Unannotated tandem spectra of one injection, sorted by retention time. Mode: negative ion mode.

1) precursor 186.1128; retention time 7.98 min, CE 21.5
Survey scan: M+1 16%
[70.0590,176]; [70.0633,132]; [99.9238,49]; [125.0959,575]; [139.8883,45]; [141.9043,48]; [142.0939,43]; [142.8970,104]; [158.8920,133]; [186.1125,999]

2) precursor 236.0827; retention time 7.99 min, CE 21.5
[61.0232,62]; [68.9766,397]; [68.9808,999]; [91.9301,101]; [103.9189,275]; [120.1394,42]; [145.9299,50]; [174.0086,120]; [176.0244,444]; [178.0401,544]; [236.0828,87]

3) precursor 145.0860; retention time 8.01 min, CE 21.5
[71.0812,50]; [83.0485,36]; [99.9243,80]; [100.9322,772]; [101.0590,32]; [101.9323,94]; [115.9194,999]; [116.9193,105]; [116.9273,42]; [145.0855,26]

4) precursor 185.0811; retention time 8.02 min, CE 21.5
[97.0650,108]; [99.9248,123]; [125.0959,174]; [140.8984,563]; [141.0908,999]; [141.9037,97]; [156.8941,798]; [156.9497,76]; [181.8525,87]; [185.0815,602]

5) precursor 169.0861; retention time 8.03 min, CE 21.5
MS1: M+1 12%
[58.9163,38]; [71.0486,62]; [83.0489,35]; [92.1050,31]; [125.0593,68]; [125.0958,999]; [169.0860,364]

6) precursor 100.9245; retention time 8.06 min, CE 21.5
[70.9013,38]; [100.9246,999]

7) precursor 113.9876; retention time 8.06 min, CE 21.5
[54.9242,34]; [68.9841,926]; [68.9942,999]; [69.9976,927]; [97.9300,479]; [113.9878,203]

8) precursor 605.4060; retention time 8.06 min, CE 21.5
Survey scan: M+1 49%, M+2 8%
[57.9150,250]; [133.9812,225]; [212.9204,270]; [515.3663,295]; [605.4101,999]

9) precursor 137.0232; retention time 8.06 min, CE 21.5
[93.0331,876]; [97.8994,134]; [137.0230,999]

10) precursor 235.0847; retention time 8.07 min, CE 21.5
[70.9233,999]; [90.9320,345]; [106.9267,207]; [145.0157,680]; [146.9583,440]; [202.9396,178]; [203.1327,171]

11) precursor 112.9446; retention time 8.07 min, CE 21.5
[68.9942,999]

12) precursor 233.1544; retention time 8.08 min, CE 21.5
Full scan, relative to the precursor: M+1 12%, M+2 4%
[52.0169,9]; [83.0486,29]; [114.9381,9]; [188.9417,14]; [233.1542,999]

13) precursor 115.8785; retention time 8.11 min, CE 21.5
[99.9243,999]

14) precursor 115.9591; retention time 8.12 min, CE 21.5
[99.9243,999]

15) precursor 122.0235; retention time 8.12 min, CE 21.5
[59.7777,71]; [64.2012,81]; [70.6890,508]; [94.0284,325]; [101.7433,89]; [122.0235,999]

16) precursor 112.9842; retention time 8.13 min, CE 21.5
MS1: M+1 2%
[68.9942,999]; [112.9842,83]

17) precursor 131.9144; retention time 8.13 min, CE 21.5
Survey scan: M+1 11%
[99.9244,80]; [100.9322,50]; [115.9193,999]

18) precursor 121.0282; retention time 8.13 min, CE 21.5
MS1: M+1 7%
[94.0285,26]; [121.0282,999]

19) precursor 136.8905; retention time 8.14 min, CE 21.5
[93.0330,155]; [136.8905,999]

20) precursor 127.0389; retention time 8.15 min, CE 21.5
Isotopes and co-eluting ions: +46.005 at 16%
[68.9752,434]; [83.0486,999]; [83.0612,398]; [115.0112,432]; [127.0387,435]

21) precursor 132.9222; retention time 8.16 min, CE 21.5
[100.9321,78]; [115.9194,999]; [116.9196,42]; [132.9222,186]

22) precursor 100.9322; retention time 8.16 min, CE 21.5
[99.9243,285]; [100.9246,284]; [100.9321,999]; [100.9646,8]

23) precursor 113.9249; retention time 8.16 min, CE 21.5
[68.9943,285]; [69.9976,243]; [97.9298,112]; [104.9400,8]; [113.9249,999]

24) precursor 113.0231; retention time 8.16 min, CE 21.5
[68.9942,999]

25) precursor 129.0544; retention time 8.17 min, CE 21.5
[84.9837,470]; [85.0278,896]; [92.8990,241]; [99.9243,999]; [129.0539,590]

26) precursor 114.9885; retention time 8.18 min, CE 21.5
[68.9942,89]; [97.9299,137]; [99.9243,999]

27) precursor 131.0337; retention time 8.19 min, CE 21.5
[56.0249,37]; [85.0646,85]; [87.0436,307]; [98.9376,66]; [99.9244,399]; [113.9249,999]; [126.9541,42]; [131.0337,150]

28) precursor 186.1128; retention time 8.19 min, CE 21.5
[50.0532,25]; [68.9508,32]; [115.9196,39]; [125.0959,583]; [127.8878,35]; [141.9035,38]; [142.0945,47]; [142.8969,123]; [142.9073,34]; [158.8919,143]; [163.1950,29]; [186.1126,999]

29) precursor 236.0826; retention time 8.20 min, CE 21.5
[70.0596,269]; [70.0637,999]; [87.9237,164]; [91.9298,445]; [103.9188,324]; [145.9307,148]; [174.0086,385]; [176.0245,940]; [178.0397,941]; [190.9280,179]; [194.0346,128]; [236.0833,267]

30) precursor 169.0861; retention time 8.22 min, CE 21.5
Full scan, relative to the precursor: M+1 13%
[71.0488,79]; [88.8757,34]; [97.0641,62]; [125.0594,78]; [125.0959,999]; [169.0861,348]

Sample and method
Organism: Solanum lycopersicum
Mass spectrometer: Thermo Q Exactive Plus Orbitrap
Sample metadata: method: C30 reversed phase, negative mode; material: roots; strain: Moneymaker; treatment: hypoxia (48 h waterlogging); extract: isopropanol/chloroform/methanol lipid extraction; chromatography: Reversed phase; Thermo Accucore C30 (150 x 2.1mm,2.6um)
Study: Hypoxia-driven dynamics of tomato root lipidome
